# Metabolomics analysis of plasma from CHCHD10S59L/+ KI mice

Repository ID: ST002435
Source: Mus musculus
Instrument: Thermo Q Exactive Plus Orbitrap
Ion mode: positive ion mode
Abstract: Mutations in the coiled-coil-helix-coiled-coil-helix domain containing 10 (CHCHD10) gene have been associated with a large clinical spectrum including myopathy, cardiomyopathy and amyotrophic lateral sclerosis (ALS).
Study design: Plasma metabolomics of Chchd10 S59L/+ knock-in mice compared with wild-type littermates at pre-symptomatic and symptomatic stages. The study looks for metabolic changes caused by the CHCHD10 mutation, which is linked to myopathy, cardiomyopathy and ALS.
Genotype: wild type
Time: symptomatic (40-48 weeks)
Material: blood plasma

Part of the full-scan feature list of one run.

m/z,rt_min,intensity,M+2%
147.077,9.81,4.3e7,1
130.050,9.81,2.2e7,1
558.297,9.81,5.1e6,-
531.325,9.82,2.7e6,-
104.107,9.83,3.3e6,-
520.340,9.84,7.9e8,5
508.341,9.85,5.2e6,-
496.341,9.88,1.5e9,5
104.107,9.88,4.7e6,-
184.074,9.89,7.8e6,-
478.330,9.89,3.2e6,-
534.297,9.92,4.5e6,9
518.324,9.93,1.3e7,-
510.393,9.96,3.9e6,5
494.325,9.97,8.4e7,-
584.336,9.99,5.3e6,-
482.326,9.99,1.6e7,4
508.377,10.02,8.5e6,5
540.367,10.06,2.7e6,6
534.320,10.09,3.6e6,-
116.071,10.09,3.0e6,-
560.336,10.11,6.9e6,-
468.310,10.11,1.5e7,4
162.113,10.12,4.6e8,1
279.192,10.15,3.8e6,-
538.352,10.15,3.7e6,6
58.066,10.16,3.0e6,-
482.362,10.16,1.1e7,6
235.166,10.16,1.2e7,-
275.197,10.16,3.1e6,-
257.148,10.17,2.8e6,-
118.087,10.17,6.3e8,-
158.118,10.17,7.5e7,-
138.055,10.17,5.5e7,-
550.315,10.20,8.1e6,5
536.336,10.27,1.2e7,-
512.336,10.27,4.5e6,4
248.150,10.27,3.1e6,-
534.320,10.31,3.6e7,-
267.664,10.33,2.9e6,-
144.102,10.36,2.5e8,-
518.325,10.37,2.8e6,-
572.297,10.42,2.9e6,-
550.315,10.43,7.1e7,6
510.320,10.46,3.1e6,3
175.108,10.50,5.0e6,-
161.092,10.51,3.5e6,-
590.310,10.56,2.7e6,-
550.315,10.58,1.2e7,-
173.092,10.68,1.1e7,1
145.097,10.68,2.8e6,-
176.103,10.76,9.2e6,-
159.077,10.76,8.6e6,-
552.331,10.77,2.1e7,6
276.102,11.02,2.4e6,5
217.082,11.04,3.5e7,1
189.087,11.04,9.2e6,1
166.054,11.04,3.5e6,5
346.010,11.09,3.0e7,-
302.020,11.09,4.3e6,1
293.099,11.45,1.0e7,2
412.211,12.02,1.6e7,3
476.797,12.03,8.5e6,2
477.299,12.04,4.9e6,-
462.782,12.26,1.4e7,-
398.195,12.46,3.5e6,-
434.750,12.80,2.4e6,-
427.742,12.84,2.4e6,-
112.087,13.13,3.8e6,-
156.077,13.47,1.1e7,-
110.072,13.47,4.3e6,-
175.119,13.57,2.8e7,-
351.014,13.63,3.3e6,-
349.019,13.65,8.7e6,-
126.103,14.19,1.5e7,-
109.076,14.19,8.7e6,-
291.013,14.26,4.3e6,39
147.113,14.62,1.4e7,-
258.111,16.41,1.0e8,1
104.108,16.41,4.4e6,-
280.093,16.41,2.6e6,2
343.666,16.71,4.4e6,-
189.160,17.89,3.8e6,-
177.087,18.02,5.9e6,-
